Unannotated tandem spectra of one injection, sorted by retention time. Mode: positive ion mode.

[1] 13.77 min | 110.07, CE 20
<Mz>82.06 83.06</Mz>
<intensity>999 622</intensity>

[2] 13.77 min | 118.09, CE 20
<Mz>118.09</Mz>
<intensity>999</intensity>

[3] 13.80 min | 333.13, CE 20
<Mz>178.06</Mz>
<intensity>999</intensity>

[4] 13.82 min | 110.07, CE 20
<Mz>83.06 82.06 110.08</Mz>
<intensity>999 682 644</intensity>

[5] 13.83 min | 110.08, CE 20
<Mz>83.06 82.06</Mz>
<intensity>999 799</intensity>

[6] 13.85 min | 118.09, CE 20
<Mz>118.09</Mz>
<intensity>999</intensity>

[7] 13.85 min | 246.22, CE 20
<Mz>246.21 88.08</Mz>
<intensity>999 220</intensity>

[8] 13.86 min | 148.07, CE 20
<Mz>84.05</Mz>
<intensity>999</intensity>

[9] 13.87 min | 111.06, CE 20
<Mz>83.06 82.06 111.06</Mz>
<intensity>999 835 784</intensity>

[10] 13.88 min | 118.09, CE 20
<Mz>118.09 72.08</Mz>
<intensity>999 262</intensity>

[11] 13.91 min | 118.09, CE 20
<Mz>118.09</Mz>
<intensity>999</intensity>

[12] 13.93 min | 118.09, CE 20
<Mz>118.09</Mz>
<intensity>999</intensity>

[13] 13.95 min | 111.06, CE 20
<Mz>82.06 83.06 111.06</Mz>
<intensity>999 712 705</intensity>

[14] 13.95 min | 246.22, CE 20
<Mz>246.21 88.08 228.20</Mz>
<intensity>999 420 331</intensity>

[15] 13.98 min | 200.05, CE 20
<Mz>98.98</Mz>
<intensity>999</intensity>

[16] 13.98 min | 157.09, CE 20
<Mz>110.08 83.06 93.05 82.06 95.06 111.08 98.98 81.05 68.05</Mz>
<intensity>999 219 155 72 66 49 31 27 21</intensity>

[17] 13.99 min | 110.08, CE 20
<Mz>83.06 82.06 110.08</Mz>
<intensity>999 841 714</intensity>

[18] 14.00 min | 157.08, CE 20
<Mz>110.08 83.06 95.06 93.05 82.06 111.08 98.98 81.05</Mz>
<intensity>999 234 102 97 93 50 36 29</intensity>

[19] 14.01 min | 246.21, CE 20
<Mz>246.21 88.08 228.20</Mz>
<intensity>999 385 197</intensity>

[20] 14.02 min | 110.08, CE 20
<Mz>83.06 110.08 82.06</Mz>
<intensity>999 754 578</intensity>

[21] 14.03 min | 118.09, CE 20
<Mz>118.09</Mz>
<intensity>999</intensity>

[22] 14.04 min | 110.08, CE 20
<Mz>82.06 83.06</Mz>
<intensity>999 650</intensity>

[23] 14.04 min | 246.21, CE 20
<Mz>246.21 228.20</Mz>
<intensity>999 223</intensity>

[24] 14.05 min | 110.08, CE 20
<Mz>82.06</Mz>
<intensity>999</intensity>

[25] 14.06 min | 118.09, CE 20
<Mz>118.09</Mz>
<intensity>999</intensity>

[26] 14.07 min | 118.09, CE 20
<Mz>118.09</Mz>
<intensity>999</intensity>

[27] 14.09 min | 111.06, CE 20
<Mz>82.06 83.06 111.06</Mz>
<intensity>999 843 768</intensity>

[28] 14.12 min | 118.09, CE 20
<Mz>118.09</Mz>
<intensity>999</intensity>

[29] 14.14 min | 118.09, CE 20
<Mz>118.09</Mz>
<intensity>999</intensity>

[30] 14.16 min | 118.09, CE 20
<Mz>118.09</Mz>
<intensity>999</intensity>

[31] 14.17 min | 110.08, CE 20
<Mz>82.06</Mz>
<intensity>999</intensity>

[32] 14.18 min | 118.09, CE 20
<Mz>118.09</Mz>
<intensity>999</intensity>

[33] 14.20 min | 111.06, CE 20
<Mz>83.06</Mz>
<intensity>999</intensity>

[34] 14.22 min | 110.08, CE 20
<Mz>83.06</Mz>
<intensity>999</intensity>

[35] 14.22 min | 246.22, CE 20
<Mz>246.21 70.07 88.08 228.20</Mz>
<intensity>999 238 234 194</intensity>

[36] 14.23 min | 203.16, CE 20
<Mz>70.07 116.08</Mz>
<intensity>999 595</intensity>

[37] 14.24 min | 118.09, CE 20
<Mz>118.09</Mz>
<intensity>999</intensity>

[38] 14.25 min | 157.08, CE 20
<Mz>110.08 83.06 93.05 82.06 95.06 111.08 81.05 98.98</Mz>
<intensity>999 182 116 94 93 79 38 34</intensity>

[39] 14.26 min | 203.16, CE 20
<Mz>70.07 203.16 116.08</Mz>
<intensity>999 584 559</intensity>

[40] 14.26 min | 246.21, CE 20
<Mz>246.21</Mz>
<intensity>999</intensity>

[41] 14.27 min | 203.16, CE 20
<Mz>70.07 116.08 71.06 203.16</Mz>
<intensity>999 767 607 523</intensity>

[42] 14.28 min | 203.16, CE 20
<Mz>70.07 116.08 71.06 203.16</Mz>
<intensity>999 680 637 602</intensity>

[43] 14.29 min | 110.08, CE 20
<Mz>83.06</Mz>
<intensity>999</intensity>

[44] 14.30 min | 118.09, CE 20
<Mz>118.09</Mz>
<intensity>999</intensity>

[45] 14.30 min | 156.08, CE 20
<Mz>110.08 83.06 93.05 156.08 82.06 95.06 111.08 98.98 81.05 68.05</Mz>
<intensity>999 260 118 114 106 85 60 43 35 29</intensity>

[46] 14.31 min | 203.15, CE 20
<Mz>70.07 116.07 203.16 71.06 88.09</Mz>
<intensity>999 437 411 363 250</intensity>

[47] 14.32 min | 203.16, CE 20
<Mz>70.07 116.08 71.06 203.16</Mz>
<intensity>999 597 419 392</intensity>

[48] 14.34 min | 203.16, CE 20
<Mz>70.07 116.08 203.15 71.06 88.09 158.13 172.11</Mz>
<intensity>999 662 559 436 361 232 164</intensity>

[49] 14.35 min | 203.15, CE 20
<Mz>70.07 203.16 71.06 116.08 88.09 158.13 115.09</Mz>
<intensity>999 472 470 385 234 174 153</intensity>

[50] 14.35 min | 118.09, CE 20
<Mz>118.09</Mz>
<intensity>999</intensity>

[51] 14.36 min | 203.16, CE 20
<Mz>70.07 203.16 116.08 71.06 88.09 158.13 172.11 115.09</Mz>
<intensity>999 495 495 386 320 242 200 162</intensity>

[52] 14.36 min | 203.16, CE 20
<Mz>70.07 116.07 203.16 71.06 88.09</Mz>
<intensity>999 916 697 447 384</intensity>

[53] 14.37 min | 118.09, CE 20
<Mz>118.09</Mz>
<intensity>999</intensity>

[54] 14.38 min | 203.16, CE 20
<Mz>70.07 203.16 116.08 71.06 88.09 158.13 172.11 133.10</Mz>
<intensity>999 477 440 425 281 180 160 136</intensity>

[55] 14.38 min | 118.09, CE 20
<Mz>118.09</Mz>
<intensity>999</intensity>

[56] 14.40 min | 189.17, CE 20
<Mz>84.08 130.09</Mz>
<intensity>999 597</intensity>

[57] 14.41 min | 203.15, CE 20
<Mz>70.07 116.08 71.06 203.16 88.09 172.11 158.13</Mz>
<intensity>999 540 534 501 184 127 126</intensity>

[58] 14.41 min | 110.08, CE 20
<Mz>82.06</Mz>
<intensity>999</intensity>

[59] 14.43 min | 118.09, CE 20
<Mz>118.09</Mz>
<intensity>999</intensity>

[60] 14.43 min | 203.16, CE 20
<Mz>70.07 203.16 71.06 116.07 88.09 158.13 115.09 172.11</Mz>
<intensity>999 477 388 319 286 165 112 112</intensity>

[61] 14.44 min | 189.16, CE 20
<Mz>84.08 130.09 189.16</Mz>
<intensity>999 351 239</intensity>

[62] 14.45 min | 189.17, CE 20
<Mz>84.08 189.17 130.09</Mz>
<intensity>999 215 174</intensity>

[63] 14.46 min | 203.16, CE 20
<Mz>70.07 116.07 203.16 71.06 88.09 158.13 172.11 133.10</Mz>
<intensity>999 475 451 451 345 202 122 118</intensity>

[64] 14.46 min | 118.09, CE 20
<Mz>118.09</Mz>
<intensity>999</intensity>

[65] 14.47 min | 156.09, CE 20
<Mz>110.08 83.06 93.05 95.06 82.06 156.08 111.08 98.98</Mz>
<intensity>999 244 152 109 101 98 49 43</intensity>

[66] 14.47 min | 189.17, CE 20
<Mz>84.09 130.09 189.17</Mz>
<intensity>999 502 259</intensity>

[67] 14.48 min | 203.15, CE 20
<Mz>70.07 71.06 203.16 116.08 88.09 158.13 172.11</Mz>
<intensity>999 461 430 344 275 226 97</intensity>

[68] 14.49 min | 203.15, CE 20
<Mz>70.07 116.08 203.16 71.06 88.09 158.14</Mz>
<intensity>999 610 486 380 262 200</intensity>

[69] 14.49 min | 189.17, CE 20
<Mz>84.08 130.09 189.17</Mz>
<intensity>999 195 187</intensity>

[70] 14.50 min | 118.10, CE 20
<Mz>118.09</Mz>
<intensity>999</intensity>

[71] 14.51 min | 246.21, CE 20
<Mz>246.21 88.08 67.06</Mz>
<intensity>999 276 190</intensity>

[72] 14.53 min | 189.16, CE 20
<Mz>84.08 130.09 189.16</Mz>
<intensity>999 345 155</intensity>

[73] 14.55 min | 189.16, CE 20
<Mz>84.08 130.09 189.17</Mz>
<intensity>999 360 211</intensity>

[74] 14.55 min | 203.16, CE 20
<Mz>70.07 203.16 116.08 71.06 88.09</Mz>
<intensity>999 377 373 338 332</intensity>

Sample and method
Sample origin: Homo sapiens
Instrument: Bruker Impact II QqTOF
Preparation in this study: Serum extracted with methanol and methyl tert-butyl ether, polar phase reconstituted in acetonitrile/water; HILIC (SeQuant ZIC-pHILIC) LC-MS/MS on Bruker Impact II QqTOF, data-dependent acquisition, positive mode.
Material: serum
Method: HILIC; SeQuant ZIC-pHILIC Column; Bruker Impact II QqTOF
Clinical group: compensated NAFLD-related cirrhosis
Sample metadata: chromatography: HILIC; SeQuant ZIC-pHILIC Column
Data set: Cirrhosis-related metabolomics study
